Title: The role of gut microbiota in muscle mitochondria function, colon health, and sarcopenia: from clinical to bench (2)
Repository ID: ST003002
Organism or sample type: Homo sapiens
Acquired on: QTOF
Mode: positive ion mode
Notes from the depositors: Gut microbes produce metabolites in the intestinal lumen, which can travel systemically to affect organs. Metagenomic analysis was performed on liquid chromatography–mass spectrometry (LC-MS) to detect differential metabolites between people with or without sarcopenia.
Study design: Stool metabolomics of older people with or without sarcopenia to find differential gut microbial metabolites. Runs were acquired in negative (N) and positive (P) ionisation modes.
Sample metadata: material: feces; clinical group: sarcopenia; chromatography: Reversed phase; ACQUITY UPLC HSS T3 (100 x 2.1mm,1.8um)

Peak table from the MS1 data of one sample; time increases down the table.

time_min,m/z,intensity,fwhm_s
1.53,244.165,4.8e2,6
1.53,136.923,4.5e2,22
1.53,318.165,4.0e2,7
1.53,328.196,3.3e2,3
1.53,125.060,3.2e2,3
1.53,183.066,3.1e2,4
1.53,126.999,3.0e2,3
1.53,146.154,2.7e2,6
1.54,271.129,7.4e2,7
1.54,157.974,6.8e2,61
1.54,248.092,5.1e2,7
1.54,174.149,4.9e2,10
1.54,143.070,4.6e2,4
1.54,295.128,4.1e2,9
1.54,245.185,3.9e2,3
1.54,156.040,3.8e2,5
1.54,335.160,3.4e2,4
1.54,287.971,3.2e2,3
1.55,329.063,4.2e2,9
1.55,274.013,3.6e2,8
1.56,242.113,4.9e2,7
1.56,217.191,4.2e2,6
1.56,104.993,3.7e2,28
1.56,70.981,9.4e2,69
1.56,97.065,4.5e2,5
1.56,231.137,4.0e2,4
1.56,302.207,3.5e2,4
1.56,285.082,2.8e2,3
1.57,183.112,9.0e2,8
1.57,142.976,8.3e2,27
1.57,313.089,8.1e2,10
1.57,143.019,5.1e2,63
1.57,269.150,4.8e2,22
1.57,345.202,4.2e2,7
1.57,193.097,2.8e2,6
1.57,342.156,2.4e2,4
1.58,153.041,7.7e2,6
1.58,184.060,6.0e2,8
1.58,103.054,5.1e2,7
1.58,290.139,5.1e2,9
1.59,181.072,1.3e3,5
1.59,398.202,5.2e2,29
1.59,289.939,4.8e2,13
1.59,241.118,4.3e2,25
1.59,279.136,3.6e2,4
1.59,91.055,3.5e2,5
1.59,318.202,2.4e2,3
1.60,192.065,5.7e2,5
1.60,77.039,5.6e2,9
1.60,111.003,4.6e2,5
1.60,100.944,4.2e2,49
1.60,94.041,3.5e2,11
1.60,148.060,3.4e2,4
1.60,271.165,3.0e2,10
1.60,254.139,2.7e2,4
1.61,132.958,4.3e2,59
1.61,71.953,4.2e2,47
1.61,299.134,3.8e2,3
1.61,306.154,3.3e2,5
1.61,368.189,3.0e2,3
1.61,128.951,3.0e2,11
1.61,82.998,1.3e3,85
1.61,382.149,1.3e3,4
1.61,257.150,1.1e3,5
1.61,163.086,7.2e2,7
1.61,53.019,5.9e2,25
1.61,125.026,5.1e2,103
1.61,177.948,4.4e2,60
1.61,312.201,4.1e2,8
1.61,235.109,3.1e2,8
1.62,192.102,5.2e2,15
1.62,223.107,4.3e2,4
1.62,127.956,3.2e2,6
1.62,93.069,3.2e2,3
1.63,102.969,9.1e2,94
1.63,273.180,4.8e2,5
1.63,206.081,3.0e2,2
1.64,229.118,6.0e2,11
1.64,359.218,5.4e2,6
1.64,199.107,5.3e2,6
1.64,214.119,5.1e2,26
1.64,153.979,4.1e2,77
1.64,124.039,3.5e2,5
1.64,190.988,3.4e2,5
1.64,297.146,3.3e2,10
1.64,110.060,3.2e2,7
1.65,180.102,9.8e2,13
1.65,308.134,4.3e2,16
1.65,268.127,3.6e2,2
1.65,288.192,3.5e2,4
1.65,254.103,3.4e2,8
1.65,69.515,2.6e2,5
1.66,171.966,7.5e2,61
1.66,310.175,4.1e2,4
1.66,185.128,3.9e2,7
1.66,159.994,3.4e2,4
1.66,334.159,3.2e2,3
1.66,131.930,6.4e2,25
1.66,242.149,5.6e2,5
1.66,111.984,4.8e2,77
1.66,304.223,4.6e2,3
1.66,197.128,4.0e2,11
1.66,128.070,4.0e2,8
1.66,142.954,3.4e2,35
1.66,200.139,3.1e2,5
1.67,175.028,8.4e2,92
1.67,212.091,5.5e2,16
1.67,180.088,4.4e2,3
1.67,282.143,4.1e2,6
1.67,186.034,3.6e2,6
1.67,309.180,3.2e2,3
1.67,348.174,3.2e2,3
1.67,275.159,3.1e2,2
1.68,142.061,8.2e2,3
1.68,145.008,6.9e2,64
1.68,113.963,6.6e2,64
1.68,130.050,4.4e2,5
1.68,229.154,3.2e2,5
1.69,150.055,1.4e3,5
1.69,187.064,1.3e3,102
1.69,190.086,8.5e2,5
1.69,182.081,6.5e2,16
1.69,112.953,6.0e2,55
1.69,194.166,3.9e2,5
1.69,119.035,3.7e2,3
1.69,324.191,3.6e2,5
1.69,108.962,2.5e2,4
1.70,255.143,8.5e2,13
1.70,248.129,4.1e2,5
1.70,352.150,3.6e2,4
1.70,190.988,3.2e2,4
1.70,307.127,2.7e2,3
1.71,267.134,1.2e3,6
1.71,112.050,8.1e2,4
1.71,87.044,4.9e2,6
1.71,301.150,4.6e2,4
1.71,262.058,4.3e2,3
1.71,311.160,3.7e2,11
1.71,115.953,3.6e2,24
1.71,398.227,3.6e2,3
1.71,266.147,3.4e2,4
1.71,95.049,3.4e2,4
1.71,171.982,8.4e2,6
1.71,141.040,7.5e2,62
1.71,211.108,7.4e2,8
1.71,315.191,7.2e2,5
1.71,338.180,5.8e2,4
1.71,216.102,5.6e2,7
1.71,303.039,4.6e2,2
1.71,238.143,4.2e2,9
1.71,157.134,4.1e2,5
1.71,239.100,3.9e2,4
1.71,226.071,3.7e2,4
1.71,278.140,3.6e2,11
1.71,371.145,3.4e2,5
1.72,152.986,1.3e3,5
1.72,246.085,8.1e2,5
1.72,260.197,5.6e2,4
1.72,243.170,5.5e2,5
1.72,56.966,5.4e2,7
1.72,252.122,5.3e2,6
1.72,212.023,4.5e2,3
1.72,447.198,4.0e2,3
1.72,177.014,3.9e2,3
1.72,304.152,3.4e2,3
1.72,308.132,2.9e2,3
1.72,281.112,2.9e2,5
1.73,299.160,1.2e3,5
1.73,222.112,1.1e3,5
1.73,255.170,7.1e2,5
1.73,174.964,7.0e2,61
1.73,457.131,6.9e2,4
1.73,373.281,6.2e2,3
1.73,86.061,4.3e2,12
1.73,473.108,4.2e2,2
1.73,231.017,4.2e2,5
1.73,285.152,3.8e2,8
1.73,187.083,3.6e2,3
1.73,229.038,3.5e2,3
1.73,167.056,3.1e2,3
1.73,196.045,2.8e2,2
1.74,294.181,9.8e2,5
1.74,143.118,8.4e2,5
1.74,227.147,5.4e2,3
1.74,166.073,5.0e2,4
1.74,452.175,5.0e2,4
1.74,318.166,4.7e2,8
1.74,151.061,3.8e2,4
1.74,200.022,3.4e2,7
1.74,187.145,3.4e2,2
1.75,159.113,1.1e3,5
1.75,319.165,7.8e2,5
1.75,240.159,5.6e2,5
1.75,298.184,4.0e2,3
1.75,147.113,3.7e2,23
1.75,306.156,3.6e2,3
1.75,272.937,2.5e2,16
1.76,232.003,1.3e3,59
1.76,218.118,1.0e3,5
1.76,249.124,7.0e2,17
1.76,265.155,4.8e2,12
1.76,170.002,4.5e2,2
1.76,184.108,3.9e2,2
1.76,273.144,3.8e2,4
1.76,127.039,3.8e2,2
1.76,217.037,3.7e2,4
1.76,238.114,3.5e2,4
1.76,254.140,3.0e2,4
1.76,245.150,8.2e2,6
1.76,236.128,3.8e2,5
1.76,114.092,2.7e2,2
1.77,255.135,8.8e2,4
1.77,250.094,7.6e2,3
1.77,362.191,2.9e2,5
1.78,279.170,8.6e2,5
1.78,195.147,4.8e2,6
1.78,69.070,4.2e2,9
1.78,329.207,3.9e2,4
1.78,326.181,3.8e2,2
1.78,88.076,2.5e2,2
1.79,256.126,4.8e2,3
1.79,390.653,4.1e2,5
1.79,362.160,3.0e2,4
1.80,295.129,4.6e2,9
1.80,481.188,4.3e2,16
1.80,105.070,4.1e2,4
1.80,179.126,4.0e2,8
1.81,339.039,1.1e3,4
1.81,369.112,9.6e2,3
1.81,267.028,8.2e2,4
1.81,248.077,6.7e2,3
1.81,188.068,5.9e2,3
1.81,253.117,5.4e2,11
1.81,170.081,5.3e2,15
1.81,279.018,5.1e2,3
1.81,158.082,1.3e3,23
1.81,175.008,1.2e3,3
1.81,105.045,8.2e2,4
1.81,210.050,7.7e2,4
1.81,280.026,7.3e2,3
1.81,780.295,6.3e2,4
1.81,286.036,4.5e2,3
1.81,119.073,4.2e2,3
1.81,331.196,3.0e2,3
1.82,282.153,3.8e2,2
1.83,271.139,4.2e2,2
1.83,268.118,3.4e2,3
1.84,226.107,6.0e2,5
1.84,115.952,3.8e2,19
1.84,247.165,3.0e2,5
1.84,339.161,2.9e2,3
1.85,236.066,1.3e3,4
1.85,199.107,6.9e2,4
1.85,282.120,6.2e2,3
1.85,253.154,4.4e2,11
1.85,475.141,3.8e2,5
1.86,227.102,1.2e3,5
1.86,269.113,6.6e2,11
1.86,172.988,6.3e2,4
1.86,265.024,5.6e2,2
1.86,258.048,3.7e2,3
1.86,347.193,3.6e2,2
1.86,127.956,3.1e2,7
1.86,151.061,9.8e2,4
1.86,110.035,7.6e2,3
1.86,197.128,7.6e2,7
1.86,310.185,6.7e2,4
1.86,291.095,5.6e2,8
1.86,189.038,5.5e2,2
1.86,185.103,4.6e2,4
1.86,249.084,4.6e2,4
1.86,250.107,4.2e2,2
1.86,209.093,3.9e2,2
1.86,235.080,3.6e2,3
1.86,200.022,3.5e2,2
1.86,316.223,3.4e2,2
1.86,278.140,2.9e2,3
1.87,210.113,1.3e3,6
1.87,309.180,1.2e3,5
1.87,304.186,6.5e2,7
1.87,265.079,6.0e2,3
1.87,445.131,5.5e2,6
1.87,263.098,4.5e2,5
1.87,283.128,4.2e2,7
1.87,254.105,3.8e2,3
1.87,192.962,2.5e2,3
1.88,401.286,5.6e2,3
1.88,318.166,4.7e2,4
1.88,285.095,4.5e2,11
1.88,256.122,4.4e2,7
1.88,159.993,3.9e2,6
1.88,278.159,3.8e2,6
1.88,311.073,3.7e2,6
1.88,286.180,3.5e2,2
1.88,138.092,3.5e2,3
1.88,401.220,3.4e2,3
1.88,457.131,3.2e2,3
1.88,268.113,2.8e2,3
1.89,204.102,1.2e3,7
1.89,190.123,9.0e2,5
1.89,400.146,4.8e2,3
1.89,203.058,4.5e2,3
1.89,362.191,3.9e2,3
1.89,288.201,3.3e2,2
1.89,369.183,3.2e2,2
1.90,231.084,1.1e3,5
1.90,289.175,8.8e2,4
1.90,221.128,8.8e2,5
1.90,307.165,4.7e2,9
1.90,171.113,4.1e2,6
1.90,289.939,4.1e2,30
1.90,122.096,4.0e2,10
1.90,331.950,4.0e2,20
1.90,299.196,3.9e2,2
1.90,321.146,3.3e2,2
1.90,360.212,3.1e2,5
1.91,99.979,9.8e2,106
1.91,70.958,7.9e2,83
1.91,409.196,7.7e2,4
1.91,236.092,4.7e2,5
1.91,240.130,4.6e2,2
1.91,112.075,4.4e2,24
1.91,83.050,3.6e2,4
1.91,104.993,3.5e2,30
1.91,252.124,3.0e2,3
1.91,78.023,2.8e2,3
1.91,266.106,6.1e2,4
1.91,98.962,5.5e2,16
1.91,260.126,5.1e2,6
1.91,174.149,4.5e2,3
1.91,331.196,4.5e2,3
1.91,311.167,3.9e2,3
1.91,387.126,3.8e2,3
1.92,319.135,1.2e3,8
1.92,258.217,9.0e2,4
1.92,315.165,4.3e2,9
1.92,243.171,4.0e2,6
1.92,324.190,3.3e2,4
1.92,323.162,2.5e2,4
1.93,195.112,1.2e3,4
1.93,293.101,1.1e3,4
1.93,290.171,9.4e2,4
1.93,136.112,7.0e2,10
1.93,373.280,4.5e2,3
1.93,339.161,3.9e2,7
1.94,326.181,7.5e2,3
1.94,227.138,5.7e2,5
1.94,268.165,3.7e2,2
1.94,371.155,3.4e2,2
1.94,221.091,2.5e2,6
1.95,317.181,6.9e2,7
1.95,273.029,6.5e2,3
1.95,327.164,5.0e2,6
1.95,220.096,4.8e2,3
1.95,240.135,4.6e2,3
1.95,236.128,4.6e2,8
1.95,200.034,4.5e2,4
1.95,173.129,3.1e2,4
1.95,96.961,3.0e2,10
1.95,302.171,7.2e2,7
1.95,247.111,5.6e2,15
1.95,430.229,5.0e2,5
1.95,69.515,4.7e2,7
1.95,297.145,3.9e2,16
1.95,350.171,3.8e2,11
1.95,214.117,2.9e2,5
1.96,82.065,6.8e2,3
1.96,132.065,6.8e2,4
1.96,780.295,6.1e2,7
1.96,390.653,5.5e2,5
1.96,292.155,5.1e2,8
1.96,112.991,4.8e2,4
1.96,264.133,4.8e2,4
1.96,241.154,4.3e2,5
1.96,208.079,3.3e2,4
1.97,282.191,5.9e2,3
1.97,200.106,4.8e2,8
1.97,271.165,4.7e2,5
1.97,296.157,2.9e2,3
1.98,184.108,7.7e2,3
1.98,255.084,6.6e2,4
1.98,274.175,5.6e2,3
1.98,220.133,3.0e2,6
1.99,194.103,8.4e2,3
1.99,247.129,7.1e2,4
1.99,180.063,6.8e2,14
1.99,260.091,6.2e2,4
1.99,172.988,5.6e2,3
1.99,304.160,5.3e2,6
1.99,164.107,5.2e2,10
1.99,278.140,4.5e2,4
1.99,169.084,4.2e2,8
1.99,391.154,3.1e2,7
1.99,228.101,2.7e2,4
1.99,240.087,2.3e2,5
2.00,111.044,8.6e2,10
2.00,311.134,7.0e2,3
2.00,325.111,4.6e2,2
2.00,273.144,4.2e2,3
2.00,332.148,4.1e2,5
